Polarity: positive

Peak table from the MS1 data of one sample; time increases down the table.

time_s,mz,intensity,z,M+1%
891,494.467,7.3e1,-,-
891,283.287,7.0e1,-,-
891,476.427,6.0e1,-,-
891,615.497,4.5e1,-,-
891,530.459,4.1e1,-,-
891,790.597,3.3e1,-,-
891,474.411,3.0e1,-,-
892,452.411,1.0e2,-,-
892,504.448,6.3e1,-,-
892,529.448,5.8e1,-,-
892,456.454,4.4e1,-,-
892,524.518,4.4e1,-,-
892,174.962,4.1e1,-,-
892,439.385,3.1e1,-,-
892,391.294,3.0e1,-,-
892,526.434,1.0e2,-,-
892,443.340,3.9e1,-,-
892,412.386,3.7e1,-,-
893,536.511,4.8e1,-,-
893,465.415,4.3e1,-,-
893,606.599,4.3e1,-,-
893,672.522,3.9e1,-,-
893,507.466,3.7e1,-,-
893,644.506,3.3e1,-,-
893,618.580,3.1e1,-,-
893,454.435,5.7e1,-,-
893,546.495,4.3e1,-,-
893,672.543,3.6e1,-,-
893,543.452,3.3e1,-,-
894,548.519,6.5e1,-,-
894,564.554,4.3e1,-,-
894,426.408,3.5e1,-,-
894,522.497,4.8e1,-,-
894,523.484,3.3e1,-,-
894,434.373,3.0e1,-,-
895,702.538,6.3e1,-,-
895,491.438,3.2e1,-,-
895,453.412,5.8e1,-,-
895,142.994,4.5e1,-,-
895,149.956,4.4e1,-,-
895,659.514,4.0e1,-,-
895,494.816,3.4e1,-,-
895,515.431,2.9e1,-,-
896,424.373,6.9e1,-,-
896,366.322,6.8e1,-,-
896,540.446,6.3e1,-,-
896,481.451,5.9e1,-,-
896,445.332,4.9e1,-,-
896,507.475,4.2e1,-,-
896,394.346,4.0e1,-,-
896,462.399,3.3e1,-,-
896,448.389,3.2e1,-,-
896,420.359,3.1e1,-,-
896,556.455,6.8e1,-,-
896,534.493,6.1e1,-,-
896,442.434,4.3e1,-,-
896,483.458,3.8e1,-,-
896,610.623,3.4e1,-,-
897,283.286,8.1e1,-,-
897,443.341,4.9e1,-,-
897,467.435,4.7e1,-,-
897,505.453,4.5e1,-,-
897,592.575,4.1e1,-,-
897,521.483,3.8e1,-,-
897,488.416,3.6e1,-,-
898,440.359,9.1e1,-,-
898,746.559,4.7e1,-,-
898,245.884,4.2e1,-,-
898,540.547,3.8e1,-,-
898,622.615,3.2e1,-,-
898,429.321,2.9e1,-,-
898,504.456,7.6e1,-,-
898,423.347,5.2e1,-,-
898,513.416,3.7e1,-,-
898,241.885,3.4e1,-,-
898,730.566,3.3e1,-,-
899,540.459,5.8e1,-,-
899,450.405,5.5e1,-,-
899,470.467,5.0e1,-,-
899,509.485,4.4e1,-,-
899,428.412,3.8e1,-,-
899,554.559,3.7e1,-,-
899,790.593,3.3e1,-,-
899,512.420,7.9e1,-,-
899,510.484,6.3e1,-,-
899,576.542,5.0e1,-,-
899,546.499,4.5e1,-,-
899,449.386,3.6e1,-,-
899,499.397,3.5e1,-,-
900,468.450,8.5e1,-,-
900,454.375,6.2e1,-,-
900,556.446,6.2e1,-,-
900,527.440,5.3e1,-,-
900,524.523,4.4e1,-,-
900,560.508,4.4e1,-,-
900,528.426,1.1e2,-,-
900,578.557,6.1e1,-,-
900,408.368,4.9e1,-,-
900,620.612,4.1e1,-,-
900,491.445,4.1e1,-,-
900,630.604,3.0e1,-,-
901,538.527,6.1e1,-,-
901,592.585,4.6e1,-,-
901,513.426,4.1e1,-,-
901,174.961,4.0e1,-,-
901,156.991,3.2e1,-,-
901,146.979,3.1e1,-,-
901,529.438,6.7e1,-,-
901,456.451,5.7e1,-,-
901,475.410,5.2e1,-,-
901,241.889,4.8e1,-,-
901,644.483,3.3e1,-,-
901,302.894,3.0e1,-,-
902,507.462,5.2e1,-,-
902,505.460,4.6e1,-,-
902,462.407,4.1e1,-,-
902,466.431,9.9e1,-,-
902,490.445,6.2e1,-,-
902,476.423,5.5e1,-,-
902,445.319,5.1e1,-,-
902,394.351,3.7e1,-,-
902,547.502,3.5e1,-,-
902,473.368,3.4e1,-,-
902,459.353,3.2e1,-,-
903,519.463,4.8e1,-,-
903,590.557,4.2e1,-,-
903,634.618,4.1e1,-,-
903,273.172,3.1e1,-,-
903,619.456,3.1e1,-,-
903,284.915,8.9e1,-,-
903,478.439,8.0e1,-,-
903,550.533,6.3e1,-,-
903,380.330,4.9e1,-,-
903,245.880,4.7e1,-,-
903,575.525,3.0e1,-,-
904,465.415,6.0e1,-,-
904,616.471,5.5e1,-,-
904,540.448,5.5e1,-,-
904,443.342,4.6e1,-,-
904,531.473,4.2e1,-,-
904,523.510,3.9e1,-,-
904,790.594,3.5e1,-,-
904,442.442,3.5e1,-,-
904,354.304,3.4e1,-,-
904,256.918,3.2e1,-,-
904,530.471,6.9e1,-,-
904,558.489,3.8e1,-,-
904,457.355,3.2e1,-,-
905,526.429,1.1e2,-,-
905,658.516,1.0e2,-,-
905,452.414,9.5e1,-,-
905,493.454,5.7e1,-,-
905,618.601,5.2e1,-,-
905,439.394,4.9e1,-,-
905,502.436,4.7e1,-,-
905,634.633,4.6e1,-,-
905,501.417,3.5e1,-,-
905,596.611,3.5e1,-,-
905,421.345,3.4e1,-,-
905,424.375,7.6e1,-,-
905,512.413,7.0e1,-,-
905,488.419,4.6e1,-,-
905,579.560,3.6e1,-,-
906,615.502,6.1e1,-,-
906,396.343,5.3e1,-,-
906,156.990,3.6e1,-,-
906,467.430,4.9e1,-,-
906,394.344,4.4e1,-,-
906,591.563,4.1e1,-,-
906,642.506,4.1e1,-,-
906,183.966,3.0e1,-,-
907,504.463,7.8e1,-,-
907,566.561,7.0e1,-,-
907,476.427,5.5e1,-,-
907,537.514,4.7e1,-,-
907,644.492,3.5e1,-,-
907,422.373,6.9e1,-,-
907,610.625,3.8e1,-,-
907,602.558,3.5e1,-,-
908,546.496,6.7e1,-,-
908,521.487,5.3e1,-,-
908,598.488,5.0e1,-,-
908,313.905,3.9e1,-,-
908,640.577,3.9e1,-,-
908,621.272,1.2e2,1,41
908,468.450,1.1e2,-,-
908,576.544,6.4e1,-,-
908,580.571,5.6e1,-,-
908,620.272,4.3e1,-,-
908,533.364,3.5e1,-,-
908,617.586,3.1e1,-,-
908,595.608,3.0e1,-,-
909,464.420,6.5e1,-,-
909,481.450,6.5e1,-,-
909,476.419,6.4e1,-,-
909,529.432,5.6e1,-,-
909,465.410,5.3e1,-,-
909,632.626,4.9e1,-,-
909,411.354,4.5e1,-,-
909,474.400,4.1e1,-,-
909,458.376,3.4e1,-,-
909,420.352,3.2e1,-,-
909,185.992,3.0e1,-,-
909,526.437,1.1e2,-,-
909,542.440,7.1e1,-,-
909,571.473,6.6e1,-,-
909,141.959,5.8e1,-,-
909,456.457,5.6e1,-,-
909,577.550,4.9e1,-,-
909,568.574,4.7e1,-,-
909,551.536,4.6e1,-,-
909,497.492,4.2e1,-,-
909,511.506,3.9e1,-,-
909,616.584,3.8e1,-,-
910,614.490,1.1e2,-,-
910,518.470,9.5e1,-,-
910,507.478,7.4e1,-,-
910,554.448,6.6e1,-,-
910,451.396,5.3e1,-,-
910,484.492,5.2e1,1,49
910,588.540,5.0e1,-,-
910,419.341,4.3e1,-,-
910,703.551,3.7e1,-,-
910,607.600,3.6e1,-,-
910,455.443,3.4e1,-,-
910,575.418,3.2e1,-,-
910,393.324,3.1e1,-,-
910,425.382,3.0e1,-,-
910,774.579,3.0e1,-,-
910,658.514,9.9e1,-,-
910,498.403,8.8e1,-,-
910,550.530,7.6e1,-,-
910,470.471,6.3e1,-,-
910,516.459,5.6e1,-,-
910,477.424,5.5e1,-,-
910,618.588,5.4e1,-,-
910,156.993,5.1e1,-,-
910,545.473,4.9e1,-,-
910,494.815,4.7e1,-,-
910,256.916,4.2e1,-,-
910,553.551,4.1e1,-,-
910,427.388,4.1e1,-,-
910,514.437,3.9e1,-,-
910,554.567,3.7e1,-,-
910,426.409,3.6e1,-,-
910,448.389,3.5e1,-,-
910,117.961,3.5e1,-,-
910,224.993,3.0e1,-,-
911,335.276,6.6e1,-,-
911,487.378,5.2e1,-,-
911,462.404,4.9e1,-,-
911,435.363,4.8e1,-,-
911,551.536,4.6e1,-,-
911,439.392,4.5e1,-,-
911,446.353,3.9e1,-,-
911,500.421,3.8e1,-,-
911,499.394,3.4e1,-,-
911,526.429,1.0e2,-,-
911,423.355,6.9e1,-,-
911,590.568,5.7e1,-,-
911,485.391,5.5e1,-,-
911,241.885,4.3e1,-,-
911,174.961,4.2e1,-,-
911,650.650,3.8e1,-,-
912,572.457,1.1e2,-,-
912,438.390,8.2e1,-,-
912,556.456,7.9e1,-,-
912,564.549,7.4e1,-,-
912,490.439,7.0e1,-,-
912,578.563,6.8e1,-,-
912,606.590,6.3e1,-,-
912,545.486,5.5e1,-,-
912,435.369,5.3e1,-,-
912,659.521,5.2e1,-,-
912,563.540,5.0e1,-,-
912,596.609,4.1e1,-,-
912,354.935,3.2e1,-,-
912,479.438,6.6e1,-,-
912,142.993,6.5e1,-,-
912,598.494,6.0e1,-,-
912,503.435,4.5e1,-,-
912,291.250,3.8e1,-,-
912,377.326,3.0e1,-,-
913,424.370,8.9e1,-,-
913,530.467,7.4e1,-,-
913,245.882,7.0e1,-,-
913,464.425,6.8e1,-,-
913,620.609,5.4e1,-,-
913,760.577,5.2e1,-,-
913,113.967,5.2e1,-,-
913,443.330,5.1e1,-,-
913,488.424,4.0e1,-,-
913,585.507,3.9e1,-,-
913,313.912,3.7e1,-,-
913,381.210,3.1e1,-,-
913,100.013,8.1e1,-,-
913,519.472,6.2e1,-,-
913,594.589,5.9e1,-,-
913,421.352,5.7e1,-,-
913,505.455,5.6e1,-,-
913,101.509,5.4e1,-,-
913,537.522,5.4e1,-,-
913,488.411,4.8e1,-,-
913,286.911,4.6e1,-,-
913,502.444,4.4e1,-,-
914,615.502,6.3e1,-,-
914,149.954,5.3e1,-,-
914,477.418,5.0e1,-,-
914,111.280,4.8e1,-,-
914,607.593,3.7e1,-,-
914,558.501,7.1e1,-,-
914,632.607,4.7e1,-,-
914,624.624,4.5e1,-,-
914,282.278,4.5e1,-,-
914,761.586,4.3e1,-,-
914,409.357,4.1e1,-,-
914,500.409,3.9e1,-,-
914,499.503,3.7e1,-,-
914,434.365,3.5e1,-,-
914,717.558,3.2e1,-,-
915,506.476,1.2e2,-,-
915,468.459,1.1e2,-,-
915,115.967,9.3e1,-,-
915,628.525,8.6e1,-,-
915,445.328,6.3e1,-,-
915,537.509,5.6e1,-,-
915,525.526,5.2e1,-,-
915,491.434,5.0e1,-,-
915,670.588,4.3e1,-,-
915,568.466,3.9e1,-,-
915,486.404,3.8e1,-,-
915,662.654,3.6e1,-,-
915,663.472,3.4e1,-,-
915,660.656,3.1e1,-,-
915,790.584,3.0e1,-,-
915,478.435,7.6e1,-,-
915,507.469,6.9e1,-,-
915,516.451,6.7e1,-,-
915,473.359,6.0e1,-,-
915,499.409,5.2e1,-,-
915,407.339,3.9e1,-,-
915,114.017,3.7e1,-,-
916,466.428,1.1e2,-,-
916,702.545,7.8e1,1,50
916,584.481,7.4e1,-,-
916,549.521,6.7e1,-,-
916,165.992,6.1e1,-,-
916,443.337,5.7e1,-,-
916,421.345,5.6e1,-,-
916,539.535,4.6e1,-,-
916,146.986,4.6e1,-,-
916,603.571,3.4e1,-,-
916,678.262,3.2e1,-,-
916,678.682,3.1e1,-,-
916,466.436,1.1e2,-,-
916,556.463,9.1e1,-,-
916,544.483,6.4e1,-,-
916,433.347,4.4e1,-,-
916,302.901,4.1e1,-,-
916,700.570,3.8e1,-,-
916,167.987,3.3e1,-,-
916,354.290,3.1e1,-,-
917,470.468,8.4e1,-,-
917,490.444,8.0e1,-,-
917,563.524,6.2e1,-,-
917,519.473,6.2e1,-,-
917,436.385,6.1e1,-,-
917,380.333,5.5e1,-,-
917,383.225,4.7e1,-,-
917,511.400,4.6e1,-,-
917,669.298,2.9e1,-,-
917,542.447,7.5e1,-,-
917,551.523,7.1e1,-,-
917,636.636,5.6e1,-,-
917,553.541,4.9e1,-,-
917,621.619,4.5e1,-,-
917,610.632,4.2e1,-,-
917,460.392,3.6e1,-,-
918,746.566,6.9e1,-,-
918,598.506,6.4e1,-,-
918,379.309,6.2e1,-,-
918,502.434,4.9e1,-,-
918,573.511,4.6e1,-,-
918,554.561,4.4e1,-,-
918,474.397,3.9e1,-,-
918,256.918,3.6e1,-,-
918,117.964,3.6e1,-,-
918,530.465,7.1e1,-,-
918,423.354,6.6e1,-,-
918,485.385,6.1e1,-,-
918,598.488,5.6e1,-,-
918,357.267,4.6e1,-,-
918,336.294,3.5e1,-,-
918,407.334,3.2e1,-,-
919,424.375,8.2e1,-,-
919,554.459,6.0e1,-,-
919,505.446,5.4e1,-,-
919,101.011,5.2e1,-,-
919,648.637,5.2e1,-,-
919,646.620,4.7e1,-,-
